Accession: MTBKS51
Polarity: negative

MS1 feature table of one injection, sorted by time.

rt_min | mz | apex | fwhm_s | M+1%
9.51 | 134.989 | 1.6e1 | 19 | -
9.51 | 216.861 | 1.0e1 | 5 | -
9.52 | 118.014 | 3.0e0 | 6 | -
9.53 | 217.863 | 1.0e1 | 5 | -
9.54 | 125.931 | 3.2e1 | 49 | -
9.54 | 103.922 | 1.8e1 | 13 | -
9.54 | 199.851 | 1.4e1 | 5 | -
9.54 | 128.928 | 4.1e0 | 7 | -
9.54 | 206.916 | 3.0e0 | 3 | -
9.55 | 368.974 | 3.3e1 | 2 | -
9.56 | 172.865 | 1.2e1 | 5 | -
9.57 | 143.985 | 6.9e0 | 4 | -
9.57 | 127.877 | 5.1e0 | 5 | -
9.59 | 368.979 | 3.5e1 | 6 | -
9.59 | 352.852 | 1.1e1 | 5 | -
9.59 | 263.872 | 7.1e0 | 2 | -
9.60 | 117.931 | 3.2e1 | 4 | -
9.61 | 112.987 | 1.1e1 | 3 | -
9.61 | 154.938 | 7.1e0 | 5 | -
9.61 | 101.940 | 1.4e1 | 5 | -
9.61 | 217.862 | 1.0e1 | 3 | -
9.61 | 136.892 | 4.1e0 | 4 | -
9.62 | 218.984 | 5.1e0 | 12 | -
9.63 | 162.983 | 2.2e1 | 20 | -
9.64 | 173.874 | 2.3e1 | 6 | -
9.65 | 145.927 | 1.8e1 | 2 | -
9.67 | 112.988 | 8.1e0 | 3 | -
9.67 | 117.927 | 3.0e1 | 4 | -
9.67 | 206.977 | 2.6e1 | 3 | -
9.67 | 103.918 | 1.7e1 | 2 | -
9.67 | 118.996 | 1.2e1 | 10 | -
9.67 | 235.937 | 6.1e0 | 5 | -
9.68 | 146.937 | 2.1e1 | 12 | -
9.68 | 218.877 | 1.2e1 | 6 | -
9.69 | 206.974 | 3.2e1 | 6 | -
9.71 | 136.891 | 6.5e0 | 5 | -
9.71 | 469.784 | 5.2e0 | 5 | -
9.71 | 229.027 | 3.1e0 | 5 | -
9.72 | 104.927 | 6.1e0 | 4 | -
9.72 | 129.929 | 4.1e0 | 4 | -
9.73 | 125.875 | 1.3e1 | 5 | -
9.73 | 135.904 | 6.2e0 | 5 | -
9.74 | 199.855 | 1.4e1 | 4 | -
9.74 | 235.928 | 6.1e0 | 7 | -
9.78 | 146.940 | 2.0e1 | 7 | -
9.78 | 217.860 | 1.3e1 | 3 | -
9.78 | 126.931 | 7.9e0 | 3 | -
9.78 | 287.769 | 5.1e0 | 4 | -
9.78 | 143.994 | 8.1e0 | 6 | -
9.79 | 103.922 | 1.7e1 | 7 | -
9.80 | 102.950 | 3.0e1 | 22 | -
9.80 | 101.933 | 1.4e1 | 6 | -
9.81 | 101.939 | 1.5e1 | 5 | -
9.81 | 118.998 | 1.1e1 | 2 | -
9.82 | 114.935 | 1.8e1 | 9 | -
9.83 | 262.863 | 1.5e1 | 6 | -
9.83 | 168.990 | 9.1e0 | 7 | -
9.83 | 154.939 | 7.1e0 | 4 | -
9.83 | 188.854 | 5.1e0 | 5 | -
9.83 | 100.934 | 5.0e1 | 95 | -
9.85 | 206.975 | 2.8e1 | 5 | -
9.85 | 183.014 | 1.4e1 | 16 | -
9.85 | 134.988 | 1.3e1 | 7 | -
9.85 | 126.936 | 7.1e0 | 4 | -
9.86 | 162.986 | 2.1e1 | 3 | -
9.86 | 135.901 | 9.1e0 | 5 | -
9.87 | 486.284 | 1.0e1 | 6 | -
9.89 | 134.899 | 1.3e1 | 2 | -
9.89 | 122.900 | 6.1e0 | 3 | -
9.89 | 187.979 | 6.1e0 | 3 | -
9.90 | 143.989 | 6.1e0 | 6 | -
9.92 | 118.996 | 1.2e1 | 5 | -
9.92 | 187.852 | 8.1e0 | 7 | -
9.92 | 828.480 | 3.0e0 | 4 | -
9.93 | 171.932 | 6.5e0 | 4 | -
9.93 | 104.928 | 5.1e0 | 5 | -
9.94 | 183.013 | 9.1e0 | 3 | -
9.94 | 136.892 | 9.1e0 | 6 | -
9.94 | 118.992 | 8.1e0 | 5 | -
9.94 | 103.927 | 1.0e1 | 3 | -
9.95 | 262.857 | 1.2e1 | 8 | -
9.95 | 134.896 | 1.1e1 | 3 | -
9.95 | 216.857 | 1.0e1 | 4 | -
9.95 | 129.931 | 4.1e0 | 5 | -
9.97 | 114.935 | 1.8e1 | 4 | -
9.97 | 101.944 | 1.2e1 | 5 | -
9.97 | 126.933 | 9.1e0 | 4 | -
9.98 | 125.871 | 1.5e1 | 4 | -
9.99 | 112.985 | 1.0e1 | 11 | -
10.00 | 485.261 | 1.7e1 | 6 | -
10.00 | 216.854 | 7.6e0 | 3 | -
10.00 | 469.805 | 5.1e0 | 3 | -
10.00 | 175.873 | 5.1e0 | 4 | -
10.01 | 103.923 | 1.4e1 | 3 | -
10.02 | 172.870 | 9.1e0 | 3 | -
10.03 | 134.897 | 1.8e1 | 3 | -
10.03 | 118.933 | 1.2e1 | 5 | -
10.03 | 126.932 | 5.0e0 | 6 | -
10.04 | 144.924 | 3.2e1 | 19 | -
10.04 | 125.876 | 8.1e0 | 3 | -
10.04 | 135.895 | 7.6e0 | 4 | -
10.05 | 146.939 | 1.7e1 | 4 | -
10.05 | 187.857 | 1.1e1 | 5 | -
10.06 | 145.930 | 2.1e1 | 4 | -
10.06 | 118.996 | 8.1e0 | 6 | -
10.07 | 190.929 | 1.2e1 | 3 | -
10.07 | 532.278 | 5.1e0 | 5 | -
10.08 | 137.009 | 4.3e1 | 39 | -
10.08 | 249.191 | 9.8e0 | 4 | -
10.09 | 485.271 | 2.3e1 | 3 | -
10.09 | 352.858 | 7.1e0 | 6 | -
10.10 | 675.357 | 4.4e1 | 10 | -
10.10 | 721.360 | 2.3e1 | 17 | -
10.10 | 187.975 | 1.6e1 | 6 | -
10.11 | 235.928 | 4.1e0 | 4 | -
10.12 | 141.867 | 3.0e0 | 5 | -
10.13 | 162.987 | 1.4e1 | 7 | -
10.13 | 112.986 | 1.1e1 | 6 | -
10.14 | 118.933 | 1.2e1 | 3 | -
10.14 | 163.896 | 3.0e0 | 3 | -
10.15 | 125.873 | 1.0e1 | 9 | -
10.16 | 134.898 | 1.1e1 | 5 | -
10.16 | 100.934 | 5.0e1 | 16 | -
10.17 | 101.941 | 1.7e1 | 5 | -
10.17 | 178.979 | 1.1e1 | 6 | -
10.18 | 171.867 | 6.1e0 | 5 | -
10.18 | 128.928 | 3.0e0 | 5 | -
10.19 | 173.869 | 1.9e1 | 5 | -
10.19 | 127.868 | 6.1e0 | 6 | -
10.20 | 218.874 | 1.1e1 | 3 | -
10.20 | 352.844 | 1.1e1 | 5 | -
10.20 | 154.942 | 6.1e0 | 4 | -
10.23 | 174.872 | 1.4e1 | 8 | -
10.23 | 183.016 | 1.4e1 | 5 | -
10.23 | 200.859 | 1.3e1 | 4 | -
10.23 | 469.766 | 5.1e0 | 6 | -
10.24 | 137.009 | 4.3e1 | 16 | -
10.24 | 215.865 | 6.1e0 | 5 | -
10.25 | 206.974 | 2.8e1 | 5 | -
10.25 | 114.937 | 2.4e1 | 4 | -
10.25 | 173.877 | 1.7e1 | 3 | -
10.25 | 127.944 | 7.1e0 | 5 | -
10.26 | 225.907 | 5.1e0 | 5 | -
10.26 | 184.874 | 4.4e0 | 5 | -
10.26 | 155.867 | 3.0e0 | 5 | -
10.27 | 118.930 | 1.3e1 | 6 | -
10.27 | 110.948 | 6.1e0 | 6 | -
10.27 | 123.935 | 5.1e0 | 6 | -
10.28 | 146.934 | 1.7e1 | 5 | -
10.29 | 146.942 | 2.4e1 | 7 | -
10.31 | 125.930 | 3.5e1 | 41 | -
10.31 | 261.847 | 6.1e0 | 5 | -
10.32 | 173.869 | 1.8e1 | 4 | -
10.32 | 118.993 | 1.0e1 | 16 | -
10.32 | 339.209 | 5.1e0 | 4 | -
10.32 | 156.878 | 4.1e0 | 6 | -
10.33 | 134.898 | 1.7e1 | 5 | -
10.33 | 722.366 | 8.1e0 | 2 | -
10.33 | 112.985 | 7.1e0 | 5 | -
10.34 | 183.017 | 1.0e1 | 5 | -
10.34 | 127.935 | 6.1e0 | 5 | -
10.35 | 173.937 | 1.2e1 | 4 | -
10.37 | 173.872 | 1.9e1 | 5 | -
10.38 | 172.865 | 1.5e1 | 7 | -
10.38 | 187.980 | 9.1e0 | 9 | -
10.40 | 272.800 | 1.2e1 | 5 | -
10.40 | 180.972 | 4.1e0 | 5 | -
10.41 | 146.941 | 1.6e1 | 5 | -
10.42 | 118.924 | 1.3e1 | 4 | -
10.42 | 339.208 | 6.1e0 | 7 | -
10.43 | 162.985 | 1.8e1 | 13 | -
10.43 | 114.936 | 1.4e1 | 4 | -
10.43 | 485.279 | 9.1e0 | 4 | -
10.43 | 144.924 | 3.5e1 | 21 | -
10.44 | 676.348 | 1.4e1 | 9 | -
10.46 | 178.978 | 1.2e1 | 7 | -
10.46 | 127.874 | 7.1e0 | 4 | -
10.48 | 206.969 | 2.9e1 | 4 | -
10.48 | 721.352 | 1.7e1 | 5 | -
10.48 | 135.899 | 8.1e0 | 8 | -
10.49 | 146.938 | 1.9e1 | 5 | -
10.50 | 172.858 | 9.1e0 | 6 | -
10.53 | 145.930 | 2.0e1 | 11 | -
10.53 | 134.988 | 1.3e1 | 13 | -
10.53 | 168.987 | 8.1e0 | 4 | -
10.54 | 183.017 | 1.1e1 | 3 | -
10.54 | 143.990 | 1.0e1 | 4 | -
10.55 | 206.971 | 2.8e1 | 10 | -
10.56 | 707.470 | 4.1e0 | 3 | -
10.57 | 101.944 | 1.3e1 | 4 | -
10.57 | 113.927 | 6.2e0 | 4 | -
10.58 | 199.853 | 1.4e1 | 6 | -
10.60 | 136.895 | 6.1e0 | 5 | -
10.61 | 125.874 | 1.0e1 | 5 | -
10.62 | 178.978 | 1.3e1 | 4 | -
10.63 | 174.872 | 1.6e1 | 9 | -
10.63 | 118.925 | 9.5e0 | 8 | -
10.63 | 128.930 | 4.1e0 | 6 | -
10.64 | 102.949 | 4.0e1 | 16 | -
10.64 | 218.861 | 1.0e1 | 3 | -
